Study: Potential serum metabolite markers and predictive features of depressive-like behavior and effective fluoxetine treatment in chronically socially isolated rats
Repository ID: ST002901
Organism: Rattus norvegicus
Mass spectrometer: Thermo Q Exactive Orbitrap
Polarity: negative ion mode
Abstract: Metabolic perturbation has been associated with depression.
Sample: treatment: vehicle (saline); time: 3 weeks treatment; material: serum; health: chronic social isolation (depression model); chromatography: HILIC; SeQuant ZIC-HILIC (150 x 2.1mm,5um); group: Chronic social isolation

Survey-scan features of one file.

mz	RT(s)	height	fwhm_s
126.937	1256	5.2e5	43
61.988	1262	4.7e5	96
75.009	1262	3.7e5	13
116.909	1262	2.2e5	17
77.016	1262	1.3e4	43
175.006	1262	8.7e3	103
160.843	1266	3.7e5	17
129.021	1266	2.4e4	56
292.987	1266	1.2e4	109
86.000	1272	1.4e5	13
129.057	1275	3.0e5	60
122.026	1275	1.2e5	782
117.057	1275	9.2e4	462
135.031	1275	3.4e4	165
159.871	1275	2.7e4	93
118.006	1275	8.0e3	136
128.934	1279	3.3e5	358
118.905	1279	2.4e5	46
112.984	1279	1.6e4	83
178.816	1279	1.2e4	80
176.844	1279	9.3e3	66
152.036	1279	8.5e3	175
394.891	1279	8.4e3	30
190.920	1279	8.0e3	23
94.973	1282	3.4e4	697
112.983	1285	1.4e4	182
89.003	1289	5.9e4	36
73.030	1292	1.5e4	116
157.088	1292	9.0e3	288
146.940	1295	3.6e5	208
89.034	1295	3.9e4	23
197.964	1295	2.9e4	361
77.016	1295	1.2e4	27
221.013	1295	9.4e3	56
173.119	1295	8.2e3	93
61.988	1299	4.7e5	26
103.041	1299	4.6e5	20
75.009	1299	3.6e5	86
129.938	1299	1.0e4	146
116.908	1302	2.4e5	43
101.025	1305	1.8e5	63
95.026	1305	1.3e4	103
187.043	1308	2.0e4	99
172.099	1308	8.3e3	103
103.041	1315	4.8e5	239
61.988	1315	4.6e5	17
118.905	1315	2.4e5	43
89.047	1315	6.0e4	47
243.968	1319	1.3e4	80
89.008	1319	1.0e4	90
78.919	1319	9.4e3	166
91.029	1322	1.9e5	23
112.991	1325	1.4e4	30
269.025	1325	1.1e4	76
204.049	1325	8.0e3	63
61.988	1329	4.5e5	30
89.003	1335	5.8e4	37
91.007	1335	1.3e4	17
192.946	1335	1.2e4	23
159.104	1335	1.2e4	205
234.976	1335	9.6e3	33
87.021	1335	8.3e3	152
146.925	1338	1.6e5	23
92.930	1338	3.0e4	17
190.950	1338	3.0e4	26
135.077	1338	1.9e4	898
148.940	1338	1.8e4	33
206.945	1338	1.6e4	23
260.916	1338	1.2e4	33
336.880	1338	1.1e4	23
262.911	1338	9.7e3	43
136.896	1338	9.2e3	30
155.072	1338	8.1e3	53
89.926	1338	7.9e3	23
192.929	1342	3.7e5	23
90.934	1342	9.1e4	26
71.014	1342	7.3e4	394
148.920	1342	7.0e4	23
89.034	1342	3.8e4	33
196.922	1342	2.2e4	23
102.935	1342	1.9e4	26
338.859	1342	1.7e4	33
150.917	1342	1.1e4	26
258.937	1342	9.8e3	26
326.925	1342	8.2e3	20
195.925	1342	7.9e3	17
129.057	1345	2.8e5	40
86.000	1345	1.2e5	47
144.047	1345	3.4e4	414
236.955	1345	9.9e3	33
154.997	1345	8.0e3	149
116.908	1348	2.4e5	40
115.022	1348	1.6e4	400
337.013	1352	9.8e3	116
88.989	1355	8.7e3	59
77.016	1358	1.0e4	26
61.988	1362	4.6e5	30
75.009	1362	3.3e5	23
89.003	1362	5.3e4	30
145.052	1362	3.5e4	20
120.902	1365	7.0e4	40
89.016	1365	3.9e4	46
193.927	1365	1.7e4	20
112.983	1365	1.2e4	23
94.982	1365	8.0e3	76
239.901	1365	7.9e3	36
75.009	1368	3.2e5	23
129.057	1368	2.7e5	20
86.000	1368	1.1e5	43
89.008	1368	1.1e4	79
101.025	1372	1.4e5	13
258.916	1372	6.6e4	53
256.937	1372	1.8e4	249
176.926	1372	1.7e4	69
408.823	1372	1.6e4	30
470.854	1372	1.5e4	46
330.807	1372	1.4e4	33
400.887	1372	1.2e4	33
268.935	1372	1.0e4	30
127.871	1372	1.0e4	53
180.925	1372	8.9e3	165
124.892	1372	8.3e3	30
168.876	1372	8.1e3	73
61.988	1375	4.9e5	26
102.950	1375	3.4e5	36
126.882	1375	2.0e5	36
188.950	1375	2.0e5	43
188.934	1375	2.0e5	36
170.872	1375	1.5e5	36
144.960	1375	1.3e5	56
128.879	1375	1.2e5	40
197.890	1375	1.2e5	30
172.869	1375	8.9e4	43
180.901	1375	8.4e4	33
204.945	1375	8.0e4	36
144.944	1375	7.6e4	36
180.918	1375	7.4e4	79
123.948	1375	6.5e4	33
334.879	1375	5.9e4	30
161.877	1375	5.1e4	63
191.929	1375	5.1e4	36
386.841	1375	4.4e4	26
141.869	1375	4.1e4	89
207.919	1375	4.1e4	30
136.911	1375	3.2e4	33
240.911	1375	2.9e4	43
224.909	1375	2.8e4	23
160.955	1375	2.8e4	36
129.961	1375	2.1e4	30
402.867	1375	2.1e4	30
205.940	1375	2.0e4	36
216.877	1375	1.9e4	33
100.954	1375	1.8e4	36
404.846	1375	1.8e4	30
324.850	1375	1.8e4	30
326.903	1375	1.7e4	89
174.866	1375	1.7e4	40
320.886	1375	1.7e4	50
243.913	1375	1.6e4	43
472.833	1375	1.6e4	33
482.789	1375	1.4e4	23
123.903	1375	1.4e4	43
430.867	1375	1.2e4	33
376.812	1375	1.2e4	26
480.809	1375	1.2e4	30
476.775	1375	1.1e4	30
138.908	1375	1.0e4	26
251.945	1375	9.7e3	30
186.898	1375	9.5e3	33
486.766	1375	9.1e3	36
195.875	1375	9.0e3	26
336.859	1378	1.3e5	26
214.881	1378	4.7e4	36
141.914	1378	4.1e4	26
234.955	1378	3.2e4	40
153.901	1378	2.6e4	26
103.921	1378	2.4e4	30
182.897	1378	2.2e4	36
190.920	1378	1.9e4	30
87.926	1378	1.5e4	23
308.864	1378	1.4e4	26
104.929	1378	1.3e4	36
106.945	1378	1.3e4	30
143.911	1378	9.9e3	40
146.945	1378	9.5e3	23
163.930	1378	9.1e3	30
92.921	1378	8.2e3	23
89.048	1381	5.1e4	46
199.888	1381	3.6e4	30
340.835	1381	2.6e4	26
147.940	1381	2.6e4	40
122.895	1381	2.2e4	36
91.007	1381	1.6e4	50
334.864	1381	1.5e4	26
326.830	1381	1.4e4	30
116.966	1381	1.2e4	30
124.887	1381	1.2e4	40
212.882	1381	1.0e4	23
350.874	1381	1.0e4	20
252.809	1381	8.9e3	73
241.916	1385	4.4e4	36
140.987	1385	3.8e4	340
232.976	1385	2.7e4	86
302.942	1385	2.2e4	43
130.876	1385	1.7e4	50
332.900	1385	1.5e4	33
148.944	1385	1.3e4	33
186.955	1385	1.1e4	73
181.931	1385	9.3e3	76
278.981	1385	9.2e3	156
105.937	1385	9.2e3	46
254.806	1385	8.9e3	50
142.965	1385	7.9e3	79
75.009	1388	3.2e5	20
178.921	1388	2.4e5	56
89.046	1388	2.7e4	16
125.874	1388	1.6e4	59
98.908	1388	1.4e4	119
193.878	1388	1.4e4	46
185.866	1388	1.3e4	50
103.953	1388	1.2e4	142
224.926	1388	1.0e4	36
218.892	1388	8.7e3	93
129.057	1391	2.7e5	33
116.908	1391	2.1e5	26
91.029	1391	1.8e5	59
214.898	1391	7.6e4	103
216.894	1391	5.1e4	93
77.016	1391	1.4e4	20
210.868	1391	1.2e4	43
237.904	1391	9.5e3	46
108.047	1395	8.8e3	397
90.020	1405	4.9e4	878
132.871	1405	9.2e3	20
101.982	1405	7.9e3	73
162.840	1408	5.5e5	222
132.869	1408	5.3e5	398
91.029	1408	1.9e5	17
86.000	1408	1.3e5	43
73.971	1408	7.5e4	434
166.834	1408	2.0e4	66
178.978	1408	1.7e4	404
75.009	1411	3.3e5	17
89.016	1411	3.7e4	53
221.013	1411	7.9e3	206
75.009	1418	3.3e5	40
101.025	1418	1.4e5	70
89.016	1418	3.6e4	17
68.996	1418	1.3e4	43
112.984	1418	1.1e4	30
368.950	1418	1.0e4	183
229.953	1418	9.5e3	236
126.937	1421	5.0e5	309
61.988	1421	4.9e5	56
116.908	1421	2.6e5	23
120.902	1421	7.8e4	43
89.035	1421	2.5e4	43
324.924	1421	1.7e4	243
75.009	1424	3.2e5	10
129.057	1424	2.8e5	30
118.905	1424	2.5e5	86
110.001	1424	9.3e3	20
112.983	1428	1.4e4	113
185.013	1428	8.2e3	33
201.039	1431	7.3e4	233
160.898	1431	3.7e4	507
77.016	1431	1.2e4	17
116.908	1438	2.5e5	33
186.924	1438	8.0e3	73
86.000	1441	1.3e5	17
89.003	1441	5.8e4	66
135.031	1441	2.8e4	176
206.973	1441	2.0e4	337
87.008	1441	1.9e4	27
121.031	1444	1.0e5	247
202.919	1448	1.7e4	36
175.829	1448	1.1e4	56
346.968	1448	1.0e4	27
154.934	1451	3.2e4	33
203.937	1451	2.5e4	420
138.872	1451	1.2e4	30
89.042	1451	1.1e4	36
129.057	1454	2.9e5	66
224.889	1454	6.6e4	33
197.853	1454	5.5e4	40
222.892	1454	5.4e4	36
198.923	1454	5.3e4	27
186.915	1454	5.1e4	36
195.856	1454	4.6e4	33
188.912	1454	4.5e4	36
226.886	1454	3.3e4	36
193.840	1454	3.3e4	43
191.843	1454	3.0e4	36
110.944	1454	1.7e4	30
228.884	1454	1.3e4	43
140.869	1454	1.1e4	33
172.099	1454	9.5e3	70
192.908	1454	8.6e3	27
168.837	1458	4.1e5	40
116.908	1458	2.6e5	40
174.830	1458	1.2e5	40
92.976	1458	9.2e4	670
120.903	1458	8.2e4	37
145.052	1458	4.5e4	179
136.873	1458	4.4e4	33
180.863	1458	3.8e4	33
134.876	1458	3.7e4	33
176.827	1458	3.7e4	46
178.866	1458	3.5e4	33
200.920	1458	2.8e4	30
182.860	1458	2.1e4	27
190.911	1458	1.8e4	33
158.930	1458	1.8e4	27
156.931	1458	1.7e4	40
195.838	1458	1.2e4	27
201.849	1458	1.1e4	33
138.870	1458	1.1e4	27
184.859	1458	8.4e3	20
112.941	1458	8.1e3	27
197.836	1458	7.9e3	33
89.003	1461	5.2e4	17
86.000	1464	1.3e5	17
129.021	1464	2.3e4	186
300.963	1468	1.5e4	210
238.950	1468	8.0e3	116
91.029	1471	1.9e5	73
112.991	1471	1.5e4	80
112.984	1471	1.3e4	83
129.032	1471	1.2e4	116
190.938	1471	7.9e3	23
89.047	1474	5.4e4	23
77.016	1474	1.4e4	30
89.007	1477	1.3e4	30
88.989	1477	8.8e3	46
75.009	1481	3.7e5	56
120.903	1481	6.9e4	33
129.021	1481	2.1e4	90
164.837	1491	1.9e5	50
89.048	1491	3.7e4	17
75.009	1494	3.2e5	23
89.048	1497	4.7e4	53
77.016	1501	1.5e4	23
189.932	1504	1.0e5	56
89.003	1504	5.1e4	56
145.943	1504	3.5e4	56
89.047	1507	2.4e4	40
122.034	1507	1.2e4	80
233.958	1507	9.6e3	50
101.953	1507	9.2e3	60
77.016	1511	1.1e4	23
61.988	1517	5.1e5	86
164.837	1517	2.1e5	23
129.057	1524	2.3e5	53
116.908	1524	2.0e5	83
91.029	1524	1.4e5	13
89.016	1534	3.2e4	43
89.033	1534	2.4e4	40
112.005	1534	1.5e4	30
86.000	1537	2.0e5	73
126.021	1537	3.6e4	34
126.032	1537	2.2e4	27
66.010	1541	6.2e4	13
89.042	1547	8.4e3	74
103.041	1551	3.3e5	101
75.009	1551	2.9e5	64
101.025	1551	1.1e5	201
180.925	1551	1.0e4	77
112.983	1551	8.3e3	57
88.989	1554	8.4e3	54
224.909	1557	9.9e3	60
66.010	1561	6.6e4	30
174.830	1571	2.0e4	90
89.047	1574	3.8e4	23
89.034	1574	3.2e4	20
187.043	1574	2.0e4	230
77.016	1574	1.1e4	70
89.003	1577	4.7e4	54
269.025	1577	1.1e4	110
89.014	1584	1.8e4	37
89.037	1584	1.7e4	23
292.987	1584	1.3e4	67
208.935	1584	8.5e3	43
120.903	1587	4.7e4	91
89.016	1587	2.5e4	94
126.032	1587	1.9e4	192
162.846	1587	1.2e4	43
160.836	1587	9.1e3	30
86.000	1591	2.3e5	54
116.908	1591	1.5e5	27
118.905	1591	1.4e5	43
183.849	1591	7.7e4	114
66.010	1591	7.5e4	60
185.846	1591	4.1e4	121
138.032	1591	2.8e4	120
174.830	1591	1.9e4	37
212.865	1591	1.0e4	70
91.029	1594	1.4e5	17
89.047	1608	4.1e4	30
160.850	1608	1.3e4	121
75.009	1611	2.8e5	20
